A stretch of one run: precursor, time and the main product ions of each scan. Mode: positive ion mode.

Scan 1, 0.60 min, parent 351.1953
Major (above 20% of base peak) | 351.191
Minor (below 20%) | 234.106 308.190 316.232

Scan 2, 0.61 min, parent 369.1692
Major (above 20% of base peak) | 369.174
Minor (below 20%) | 105.068 144.924 213.076 235.099

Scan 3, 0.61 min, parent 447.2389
Major (above 20% of base peak) | 59.061 447.238
Minor (below 20%) | 105.066 135.083 189.076

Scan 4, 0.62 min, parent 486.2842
Major (above 20% of base peak) | 100.114 486.285
Minor (below 20%) | 83.087 88.113 267.124 387.175 387.189 469.358

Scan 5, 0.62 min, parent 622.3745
Major (above 20% of base peak) | 219.172 387.177 404.200 563.205 622.378
Minor (below 20%) | 105.079 236.161 437.200

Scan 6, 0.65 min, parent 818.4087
Major (above 20% of base peak) | 415.212 432.238
Minor (below 20%) | 119.085 135.081 281.138 387.181 404.208 818.409

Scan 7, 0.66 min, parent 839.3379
Major (above 20% of base peak) | 453.166
Minor (below 20%) | 425.137 839.341

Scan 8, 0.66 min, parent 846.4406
Major (above 20% of base peak) | 415.211 432.238
Minor (below 20%) | 119.086 135.080 281.138 846.441

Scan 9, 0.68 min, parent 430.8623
Major (above 20% of base peak) | 119.085 133.064 135.080 297.135 415.212
Minor (below 20%) | 105.076 120.088 279.125 281.145 414.218

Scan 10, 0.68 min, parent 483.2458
Major (above 20% of base peak) | 69.046 119.083 415.217 483.247
Minor (below 20%) | 133.084 392.300 423.223

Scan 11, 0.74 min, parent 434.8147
Major (above 20% of base peak) | 119.086 120.089 417.217
Minor (below 20%) | 91.056 107.086 108.089 121.092 135.080 136.084 137.086 147.065 281.135 282.141 283.143 416.214 418.204 418.223

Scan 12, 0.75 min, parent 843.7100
Major (above 20% of base peak) | 453.167
Minor (below 20%) | 411.237 412.240 415.205 415.228 416.228 427.141 429.229 429.313 432.227 437.190 457.168 457.187 721.401 765.298 781.377 783.270 783.387

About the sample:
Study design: Plasma metabolomics of high and low capacity running rats fed ad libitum or calorie restricted (40%) for one year. Animals were sampled fed or fasted. The aim is to link caloric restriction effects to intrinsic oxidative capacity.
Sample: method: reversed phase LC-QTOF; run type: pooled QC
Dataset: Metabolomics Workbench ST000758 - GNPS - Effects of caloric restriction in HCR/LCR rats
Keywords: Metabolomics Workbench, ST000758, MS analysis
